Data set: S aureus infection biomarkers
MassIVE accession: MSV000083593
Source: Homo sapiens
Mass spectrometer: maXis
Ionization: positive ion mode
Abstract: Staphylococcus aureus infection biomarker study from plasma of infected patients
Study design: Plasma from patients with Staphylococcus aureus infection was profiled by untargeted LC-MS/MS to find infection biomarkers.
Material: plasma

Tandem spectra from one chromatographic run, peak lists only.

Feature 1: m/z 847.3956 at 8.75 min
- (184.0718;999)
- (847.3974;838)
- (147.0445;53)
- (185.0749;39)
- (191.0719;36)

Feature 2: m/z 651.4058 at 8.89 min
- (651.4055;999)
- (184.0719;384)
- (595.3516;72)
- (649.3839;66)
- (185.0708;66)
- (596.3469;36)
- (521.2762;22)
- (649.3340;14)
- (186.0750;12)
- (593.3331;12)
- (204.0700;11)
- (332.0980;11)
- (649.2560;11)
- (596.3898;10)
- (124.9960;10)
- (491.2312;10)
- (521.2457;10)

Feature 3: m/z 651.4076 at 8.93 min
- (184.0730;999)
- (651.4082;907)
- (185.0769;317)
- (649.3844;182)
- (186.0782;92)
- (593.3216;87)
- (595.3263;65)
- (289.0954;53)

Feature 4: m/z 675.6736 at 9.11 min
- (338.3397;999)
- (184.0715;517)
- (321.3126;326)
- (339.3430;228)
- (303.3028;193)
- (135.1149;73)
- (149.1317;73)
- (322.3179;72)
- (184.1682;51)
- (111.1157;48)
- (240.2311;46)
- (163.1456;45)
- (304.3048;45)
- (109.0992;45)
- (97.0992;44)
- (268.2627;44)
- (121.0997;44)
- (212.1998;40)

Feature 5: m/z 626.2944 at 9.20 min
- (623.0335;999)
- (624.0362;395)
- (541.0021;170)
- (119.0898;126)
- (540.0076;94)
- (177.1099;87)
- (542.0126;78)
- (622.0189;73)
- (478.9843;71)
- (455.9789;68)
- (413.9875;61)
- (240.0942;60)
- (626.2916;60)
- (199.0951;59)
- (414.9711;58)
- (178.1205;52)
- (85.0296;47)

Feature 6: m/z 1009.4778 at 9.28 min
- (1009.4669;999)
- (147.0433;118)
- (191.0701;101)
- (206.0536;36)
- (127.8650;30)
- (103.0204;27)
- (145.0664;27)
- (148.0491;26)
- (133.0821;25)
- (235.0972;23)
- (166.0848;23)
- (405.8990;21)
- (184.0678;19)
- (177.1070;16)
- (149.0425;15)
- (525.2915;15)
- (144.0780;14)
- (189.0910;14)

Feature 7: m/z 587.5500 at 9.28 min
- (587.5494;999)
- (181.0523;36)
- (253.0619;32)
- (309.1330;29)
- (558.0184;27)

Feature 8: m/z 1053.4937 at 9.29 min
- (1053.4937;999)
- (147.0461;332)
- (145.0675;146)
- (191.0727;135)
- (221.1371;133)
- (192.0756;104)
- (133.0859;101)
- (309.1881;83)
- (225.0440;66)
- (235.0938;63)
- (239.0964;61)
- (147.0242;55)
- (299.0550;54)
- (177.1119;53)
- (205.0704;51)
- (240.0983;50)
- (166.0531;49)

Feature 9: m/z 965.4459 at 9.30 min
- (965.4392;999)
- (147.0452;165)
- (191.0714;51)
- (133.0842;34)
- (166.0876;31)
- (184.0745;30)
- (299.0595;29)
- (165.0551;28)
- (189.0929;26)
- (279.1184;26)
- (145.0691;25)
- (239.0949;24)
- (235.0994;23)
- (280.1269;22)
- (232.1282;20)
- (221.1348;20)
- (177.1233;17)
- (701.4046;16)

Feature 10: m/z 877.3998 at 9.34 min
- (184.0716;999)
- (147.0442;230)
- (191.0711;120)
- (133.0835;93)
- (145.0686;71)
- (189.0919;67)
- (149.0449;55)
- (104.1052;45)
- (148.0428;44)
- (225.0390;43)
- (305.9807;41)
- (89.0613;37)
- (185.0753;37)
- (233.1193;30)
- (177.1136;30)
- (221.1315;29)
- (193.0773;24)
- (121.0290;23)

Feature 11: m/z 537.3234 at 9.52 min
- (253.0406;999)
- (365.1675;660)
- (282.2803;629)
- (309.1041;611)
- (310.1094;242)
- (366.1711;234)
- (281.2888;149)
- (283.2806;138)
- (499.2674;130)
- (254.0486;119)
- (271.0442;118)
- (299.3031;102)
- (311.3036;86)
- (105.0717;74)
- (363.1719;71)
- (147.1119;70)
- (264.2724;70)
- (256.2654;58)

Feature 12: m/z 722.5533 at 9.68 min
- (184.0720;999)
- (722.5554;511)
- (185.0744;115)
- (719.4755;62)
- (720.6008;37)
- (720.4724;32)
- (86.0944;27)
- (663.4009;21)
- (104.1082;20)

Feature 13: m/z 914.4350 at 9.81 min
- (914.4241;999)
- (147.0454;471)
- (910.3893;336)
- (166.0885;277)
- (177.1135;272)
- (911.3937;270)
- (133.0873;237)
- (191.0723;233)
- (189.0902;183)
- (145.0645;162)
- (168.0556;150)
- (305.9720;149)
- (283.0181;130)
- (569.3052;124)
- (299.0674;122)
- (283.9912;121)
- (912.4044;106)
- (184.0748;99)

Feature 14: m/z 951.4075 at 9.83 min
- (951.4033;999)
- (147.0453;459)
- (189.0962;310)
- (184.0728;251)
- (177.1117;152)
- (191.0744;105)
- (146.9813;96)
- (133.0816;94)
- (235.1035;78)
- (305.9804;73)
- (613.3344;72)
- (233.1175;68)
- (188.1001;67)
- (219.0824;66)
- (145.0677;62)
- (193.0796;55)
- (781.5430;55)
- (325.1053;54)

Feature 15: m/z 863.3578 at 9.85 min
- (863.3536;999)
- (147.0446;221)
- (145.0667;121)
- (189.0919;106)
- (191.0736;93)
- (146.9801;87)
- (184.0705;86)
- (192.0738;63)
- (133.0849;46)
- (283.9918;45)
- (196.0497;42)
- (144.0738;40)
- (177.1077;39)
- (264.2740;37)
- (225.0377;37)
- (299.0602;37)
- (375.1942;34)
- (195.0384;33)

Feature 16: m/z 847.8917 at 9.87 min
- (847.8909;999)
- (147.0468;574)
- (184.0741;548)
- (191.0718;224)
- (195.0456;207)
- (133.0838;204)
- (145.0671;146)
- (167.0594;129)
- (235.0981;120)
- (177.1142;111)
- (225.0430;111)
- (189.0952;104)
- (149.0445;98)
- (482.2522;88)
- (285.0051;85)
- (190.0985;74)
- (146.9814;71)
- (175.0960;68)

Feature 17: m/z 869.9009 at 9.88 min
- (869.9023;999)
- (147.0462;553)
- (191.0713;290)
- (133.0854;250)
- (299.0575;183)
- (177.1132;181)
- (184.0718;133)
- (145.0676;115)
- (525.2782;107)
- (195.0486;105)
- (189.0947;99)
- (144.0759;94)
- (165.0602;84)
- (283.1732;84)
- (239.0914;83)
- (701.3978;80)
- (481.2527;73)
- (657.3748;73)

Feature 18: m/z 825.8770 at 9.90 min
- (184.0719;999)
- (825.8797;611)
- (147.0451;322)
- (133.0833;137)
- (145.0672;115)
- (177.1114;104)
- (185.0734;82)
- (481.2544;74)
- (189.0938;73)
- (148.0481;71)
- (184.0330;68)
- (191.0718;67)
- (569.3135;63)
- (225.0459;57)
- (193.0695;57)
- (195.0526;57)
- (103.0206;55)
- (188.1072;53)

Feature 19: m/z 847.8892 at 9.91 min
- (847.8889;999)
- (184.0713;841)
- (147.0469;527)
- (145.0681;222)
- (225.0445;160)
- (189.0939;135)
- (166.0916;126)
- (188.0989;122)
- (133.0812;107)
- (221.0643;94)
- (745.4075;89)
- (235.0931;83)
- (177.1089;80)
- (525.2877;80)
- (101.0616;79)
- (190.0992;78)
- (701.3898;77)
- (144.0781;77)

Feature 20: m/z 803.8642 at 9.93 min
- (184.0715;999)
- (803.8609;240)
- (146.9814;143)
- (623.5012;137)
- (147.0470;104)
- (747.4950;81)
- (191.0727;73)
- (299.0603;49)
- (185.0722;48)
- (601.5183;34)
- (745.4611;34)
- (621.4864;32)
- (613.3356;32)
- (624.4967;31)
- (225.0428;30)
- (789.4078;30)
- (420.2322;30)
- (167.0535;29)

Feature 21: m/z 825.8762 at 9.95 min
- (184.0718;999)
- (825.8751;433)
- (147.0452;354)
- (191.0707;248)
- (185.0728;180)
- (657.3582;123)
- (277.1479;103)
- (225.0417;98)
- (233.1148;87)
- (133.0897;86)
- (146.9764;83)
- (145.0633;82)
- (569.3132;82)
- (299.0588;80)
- (243.1216;78)
- (463.2505;70)
- (355.0714;70)
- (226.0341;69)

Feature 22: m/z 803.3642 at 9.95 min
- (184.0717;999)
- (146.9799;188)
- (803.3681;156)
- (147.0440;152)
- (185.0776;105)
- (145.0670;80)
- (623.4947;73)
- (189.0922;71)
- (621.4839;71)
- (747.5079;69)
- (147.0267;66)
- (299.0641;60)
- (177.1138;55)
- (191.0677;50)
- (167.0511;46)
- (437.2365;42)
- (195.0506;37)
- (601.5250;36)

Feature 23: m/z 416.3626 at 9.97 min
- (151.0746;999)
- (191.1052;280)
- (150.0654;277)
- (152.0787;173)
- (416.3634;119)
- (177.0892;69)
- (205.1222;46)
- (163.1122;39)
- (164.0811;38)
- (123.0727;34)
- (163.0745;33)
- (173.0970;26)
- (184.0706;25)
- (192.1088;24)

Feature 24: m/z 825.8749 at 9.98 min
- (184.0713;999)
- (825.8737;127)
- (191.0718;115)
- (133.0883;99)
- (239.0909;95)
- (147.0417;92)
- (305.9756;82)
- (481.2602;81)
- (437.2289;76)
- (185.0761;75)
- (189.0925;72)
- (149.0477;64)
- (701.3903;60)
- (227.0193;60)
- (188.1062;59)
- (375.1964;59)
- (415.0369;58)
- (482.2636;57)

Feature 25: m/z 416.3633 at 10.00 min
- (151.0742;999)
- (191.1046;182)
- (416.3643;178)
- (150.0666;159)
- (152.0783;91)
- (95.0848;61)
- (192.1064;50)
- (177.0873;44)
- (164.0796;36)
- (135.0806;31)
- (138.0656;30)
- (153.0769;25)
- (165.0902;24)
- (205.1238;23)
- (122.0715;23)
- (123.0794;22)
- (163.1093;20)

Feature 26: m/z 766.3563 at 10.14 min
- (184.0721;999)
- (627.5353;241)
- (763.5297;182)
- (341.3030;151)
- (185.0721;131)
- (563.5258;97)
- (625.5198;94)
- (764.5519;84)
- (623.5109;76)
- (766.3655;71)
- (186.0787;62)
- (133.0824;56)
- (764.4923;55)
- (628.5438;55)
- (144.0765;54)
- (339.2852;51)
- (613.2947;50)
- (276.1610;50)

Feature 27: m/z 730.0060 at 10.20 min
- (184.0729;999)
- (264.2666;440)
- (236.2337;152)
- (282.2793;100)
- (265.2734;97)
- (252.2631;71)
- (185.0799;66)
- (548.5209;47)
- (133.0845;40)
- (549.5336;37)

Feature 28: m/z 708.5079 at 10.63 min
- (495.2649;999)
- (551.3265;850)
- (607.3859;650)
- (663.4557;539)
- (496.2684;459)
- (608.3903;413)
- (552.3259;306)
- (664.4556;231)
- (439.2045;230)
- (639.5021;83)
- (553.3516;73)
- (608.3252;69)
- (609.3860;65)
- (440.2087;61)
- (497.2703;60)
- (495.1898;55)
- (184.0738;47)
- (610.3914;38)

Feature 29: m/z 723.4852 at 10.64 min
- (685.4343;999)
- (495.2632;750)
- (551.3284;698)
- (607.3916;371)
- (663.4574;259)
- (608.3914;185)
- (552.3309;176)
- (686.4370;173)
- (664.4543;142)
- (496.2680;129)
- (439.1992;121)
- (609.3959;60)
- (551.2502;33)
- (665.4635;31)
- (497.2645;31)
- (440.2072;29)
- (184.0786;27)
- (553.3494;21)

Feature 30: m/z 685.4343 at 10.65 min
- (685.4343;999)
- (609.3909;6)

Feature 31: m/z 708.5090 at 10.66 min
- (551.3241;999)
- (495.2622;934)
- (607.3866;708)
- (663.4559;514)
- (552.3276;443)
- (608.3932;394)
- (664.4547;289)
- (496.2625;219)
- (439.2057;144)
- (609.3980;92)
- (553.3389;78)
- (440.2061;67)
- (665.4626;63)
- (640.4949;48)
- (497.2838;45)
- (639.4960;44)
- (495.1675;39)
- (497.2540;37)

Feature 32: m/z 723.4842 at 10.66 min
- (685.4358;999)
- (495.2649;880)
- (551.3270;801)
- (607.3898;668)
- (663.4504;361)
- (608.3946;303)
- (552.3296;293)
- (496.2674;222)
- (686.4380;200)
- (439.2010;183)
- (664.4562;152)
- (497.2704;48)
- (553.3312;47)
- (609.3948;47)
- (440.2075;40)
- (665.4555;34)
- (607.2947;29)
- (383.1393;24)

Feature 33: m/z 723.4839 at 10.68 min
- (495.2638;999)
- (685.4322;998)
- (551.3260;914)
- (607.3893;561)
- (552.3295;330)
- (496.2683;324)
- (663.4489;302)
- (608.3908;295)
- (439.2003;217)
- (686.4350;207)
- (664.4557;152)
- (553.3333;75)
- (609.3952;53)
- (497.2712;44)
- (440.2066;39)
- (665.4550;35)
- (552.2579;26)
- (383.1406;24)

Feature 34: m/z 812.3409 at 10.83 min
- (184.0731;999)
- (812.3472;105)
- (185.0731;103)
- (184.0426;72)

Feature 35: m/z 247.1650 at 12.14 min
- (124.0857;999)
- (148.0840;340)
- (125.0898;132)
- (107.0577;129)
- (149.0842;85)
- (189.1081;61)
- (165.1150;54)
- (83.0619;29)

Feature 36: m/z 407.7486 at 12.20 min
- (184.0714;999)
- (163.0136;672)
- (124.9987;460)
- (189.0053;398)
- (335.1639;333)
- (174.9890;282)
- (185.0113;218)
- (181.0248;204)
- (190.9997;203)
- (199.0234;142)
- (86.0950;136)
- (130.9978;133)
- (142.9976;130)
- (157.0160;130)
- (334.1610;129)
- (169.0130;128)
- (170.9942;118)
- (333.1488;116)

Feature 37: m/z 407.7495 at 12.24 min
- (335.1655;999)
- (163.0151;862)
- (184.0723;796)
- (124.9978;454)
- (189.0062;350)
- (336.1670;264)
- (333.1471;260)
- (181.0219;187)
- (86.0943;182)
- (185.0081;155)
- (334.1628;153)
- (174.9875;152)
- (331.2166;151)
- (181.0529;150)
- (203.0210;150)
- (331.1338;148)
- (351.1560;135)
- (191.0008;134)

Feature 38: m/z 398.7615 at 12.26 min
- (337.2033;999)
- (319.1928;378)
- (115.9584;274)
- (163.0139;251)
- (339.2204;206)
- (133.9678;169)
- (338.2043;167)
- (331.2146;164)
- (184.0722;135)
- (124.9976;130)
- (320.1985;117)
- (313.2095;89)
- (355.2150;84)
- (321.2097;77)
- (216.9760;68)
- (198.9673;64)
- (295.1877;63)
- (151.9781;55)

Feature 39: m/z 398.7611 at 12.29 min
- (337.2043;999)
- (319.1917;392)
- (115.9591;309)
- (133.9691;265)
- (331.2130;175)
- (313.2066;156)
- (184.0728;149)
- (338.2066;148)
- (124.9988;144)
- (216.9785;144)
- (131.9739;127)
- (373.9603;124)
- (339.2114;122)
- (331.9510;120)
- (393.9721;120)
- (163.0130;119)
- (151.9812;94)
- (332.2160;79)

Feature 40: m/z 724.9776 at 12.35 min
- (701.9609;999)
- (703.9619;392)
- (683.9496;248)
- (711.9568;215)
- (582.0154;211)
- (702.9645;161)
- (681.9532;132)
- (713.9539;105)
- (602.0186;83)
- (685.9470;70)
- (637.9438;53)
- (724.9846;51)
- (712.9578;48)
- (562.0030;46)
- (704.9583;46)
- (684.9493;34)
- (663.9315;30)
- (683.8240;28)
